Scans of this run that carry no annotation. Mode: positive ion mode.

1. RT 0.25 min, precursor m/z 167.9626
134.0590 999
152.0716 174
124.0764 139
150.0545 114
123.0732 75
135.0668 71
106.0636 70
84.9615 63
122.0617 59
108.0423 55
138.0539 51
81.0568 50
94.0622 49
93.0251 48

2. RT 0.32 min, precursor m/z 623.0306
623.0324 999
540.0071 815
477.9860 407
558.0110 222
455.9888 167
393.9664 134
331.9551 118
415.9688 110
413.9711 109
541.0105 107
475.9963 104
478.9760 86
287.9453 68
289.9361 61

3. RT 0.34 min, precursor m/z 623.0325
623.0328 999
540.0051 830
477.9889 316
558.0171 314
455.9863 181
475.9921 174
393.9700 139
415.9710 118
136.0603 115
541.0128 107
329.9528 91
331.9580 73
349.9689 71
478.9996 69

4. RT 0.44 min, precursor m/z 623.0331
623.0335 999
540.0065 761
558.0197 375
477.9875 263
393.9713 193
475.9976 183
331.9561 150
455.9906 132
413.9751 110
415.9738 94
541.0121 90
373.9590 65
351.9642 62
457.9753 42

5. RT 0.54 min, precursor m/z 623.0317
623.0309 999
540.0061 769
477.9907 383
558.0153 257
455.9896 239
393.9680 184
475.9900 177
415.9753 115
541.0124 96
269.9338 68
353.9580 63
351.9656 62
245.9417 60
331.9528 56

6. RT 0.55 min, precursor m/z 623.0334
623.0344 999
540.0071 718
477.9890 271
558.0198 195
393.9685 149
541.0078 132
455.9866 117
475.9942 110
415.9675 93
413.9780 90
478.9914 68
331.9506 64
351.9610 62
373.9653 55

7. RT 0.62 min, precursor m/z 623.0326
623.0312 999
540.0049 962
477.9883 342
558.0217 313
455.9856 199
475.9920 162
393.9730 157
415.9701 125
413.9796 94
331.9472 72
541.0084 71
332.9355 66
245.9410 66
353.9481 65

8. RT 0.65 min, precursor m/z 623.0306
623.0320 999
540.0059 905
477.9888 310
558.0122 265
475.9943 178
393.9752 159
455.9849 148
331.9552 112
541.0082 103
413.9741 80
415.9743 52
287.9450 52
352.9561 38
311.9490 36

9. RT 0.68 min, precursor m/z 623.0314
623.0317 999
540.0054 774
477.9883 343
558.0162 236
455.9824 176
415.9810 169
413.9761 140
393.9686 137
475.9896 130
351.9611 97
541.0077 93
478.9891 83
331.9575 70
371.9722 60

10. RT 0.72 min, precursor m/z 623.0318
623.0327 999
540.0074 722
558.0165 353
477.9848 254
475.9910 159
455.9905 148
393.9727 111
415.9701 109
413.9813 99
331.9577 94
541.0059 79
457.9800 55
287.9480 48
494.0116 45

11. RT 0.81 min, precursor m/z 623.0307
623.0324 999
540.0060 998
477.9921 303
558.0186 266
413.9771 174
475.9890 162
393.9747 156
455.9856 155
541.0106 144
415.9709 140
331.9513 120
269.9372 115
351.9595 101
291.9394 96

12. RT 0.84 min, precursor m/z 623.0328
623.0321 999
540.0060 902
558.0165 284
477.9912 279
455.9841 159
413.9771 117
475.9946 106
541.0129 104
415.9753 93
393.9665 81
351.9641 65
245.9380 46
457.9823 39
290.9241 38

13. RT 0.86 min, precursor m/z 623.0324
623.0315 999
540.0035 576
477.9908 301
558.0167 212
455.9884 145
393.9671 126
475.9935 125
415.9705 105
413.9760 92
289.9429 80
331.9529 73
395.9708 52
541.0101 46
456.9963 42

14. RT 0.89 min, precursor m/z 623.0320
623.0310 999
540.0051 840
558.0175 301
477.9881 243
475.9928 202
393.9711 189
455.9825 188
413.9774 133
351.9605 111
541.0125 109
415.9746 99
371.9717 63
331.9582 60
391.9749 57

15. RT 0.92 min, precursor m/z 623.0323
623.0318 999
540.0076 804
558.0183 399
477.9898 338
455.9877 211
475.9952 167
415.9667 143
541.0018 124
413.9771 119
393.9706 105
457.9807 80
559.0124 75
269.9371 74
331.9498 70

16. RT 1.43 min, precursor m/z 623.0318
540.0048 999
623.0285 987
477.9879 337
558.0206 316
475.9950 196
393.9718 175
455.9871 165
331.9547 151
413.9752 149
415.9747 137
541.0081 119
274.9329 79
269.9355 65
395.9685 62

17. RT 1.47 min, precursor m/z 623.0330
540.0058 999
623.0317 904
558.0176 322
475.9960 279
477.9898 269
393.9697 207
455.9876 162
413.9770 130
541.0053 122
331.9519 96
289.9415 84
415.9773 79
457.9830 64
373.9626 58

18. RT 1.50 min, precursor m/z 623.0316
623.0320 999
540.0067 865
477.9890 284
558.0148 185
475.9893 177
455.9900 159
393.9638 153
541.0103 113
331.9526 87
413.9693 71
395.9677 67
415.9753 66
289.9419 60
269.9364 57

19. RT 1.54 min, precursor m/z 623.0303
540.0060 999
623.0313 849
477.9904 335
558.0178 201
475.9928 168
393.9711 147
455.9905 133
541.0087 110
413.9729 104
333.9481 85
289.9460 82
351.9571 66
331.9474 61
291.9366 60

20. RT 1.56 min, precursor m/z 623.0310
623.0316 999
540.0062 798
558.0140 379
477.9885 349
393.9683 171
541.0075 142
475.9969 126
413.9778 116
455.9878 110
415.9748 103
274.9327 82
269.9326 68
331.9530 60
373.9625 57

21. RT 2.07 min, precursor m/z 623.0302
540.0046 999
623.0316 889
477.9893 382
558.0164 292
455.9817 180
393.9762 139
475.9922 108
351.9599 97
331.9485 88
415.9673 87
413.9753 68
395.9615 66
329.9643 56
478.9875 48

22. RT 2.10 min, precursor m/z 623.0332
623.0298 999
540.0054 843
558.0148 290
477.9893 244
393.9719 142
455.9808 139
415.9717 137
457.9844 122
413.9781 118
475.9931 115
541.0137 102
331.9595 94
292.9262 83
287.9479 59

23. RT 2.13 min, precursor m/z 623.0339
623.0309 999
540.0029 785
477.9895 285
558.0146 277
475.9920 177
413.9743 168
455.9876 156
393.9670 138
457.9875 112
541.0120 102
331.9591 90
415.9708 90
349.9646 68
269.9384 66

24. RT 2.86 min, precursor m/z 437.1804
255.0652 999
187.0743 882
273.0755 881
203.0714 879
215.0706 751
109.0639 699
95.0487 672
147.0439 667
229.0836 663
211.0749 644
185.0592 626
173.0591 608
135.0437 607
177.0172 603

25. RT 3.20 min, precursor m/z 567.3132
295.1512 999
293.1346 779
294.1404 195
295.1199 160
297.1278 159
231.1342 110
296.1609 91
309.1372 80
237.1092 77
277.1397 68
297.1620 64
233.1515 61
296.1136 59
267.1184 58

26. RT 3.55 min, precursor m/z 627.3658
314.1867 999
130.0647 568
315.1906 204
131.0679 78
132.0794 74
170.0597 42
316.1917 34
185.1298 24
155.1156 20

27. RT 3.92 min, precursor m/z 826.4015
427.1733 999
405.1913 849
406.1944 207
121.0643 142
369.1690 56
428.1771 56
351.1598 45
424.1671 32
387.1796 30
407.1978 28
255.1023 22

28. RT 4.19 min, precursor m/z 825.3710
425.1574 999
426.1614 219
403.1755 157
421.1870 41
427.1714 40
405.1882 36
121.0646 28
404.1791 28
422.1543 28
423.1456 20

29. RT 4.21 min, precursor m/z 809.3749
405.1900 999
403.1734 511
121.0638 369
406.1935 328
411.1087 300
425.1568 275
387.1805 257
187.0748 250
213.0906 249
159.0778 246
157.1026 238
285.1108 223
145.0996 217
181.0847 179

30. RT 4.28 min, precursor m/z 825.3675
822.2929 999
823.2960 593
405.1895 510
403.1766 358
421.1857 340
121.0639 214
181.0856 133
406.1906 125
187.0743 122
385.1734 107
123.0439 107
422.1872 91
215.1075 87
425.1561 87

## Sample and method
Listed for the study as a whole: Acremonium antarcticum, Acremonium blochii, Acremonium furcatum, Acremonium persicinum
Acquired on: impact HD
Preparation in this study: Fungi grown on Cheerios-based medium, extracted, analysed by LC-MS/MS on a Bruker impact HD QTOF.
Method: LC-MS/MS, Bruker impact HD
Medium: Cheerios-based medium
Data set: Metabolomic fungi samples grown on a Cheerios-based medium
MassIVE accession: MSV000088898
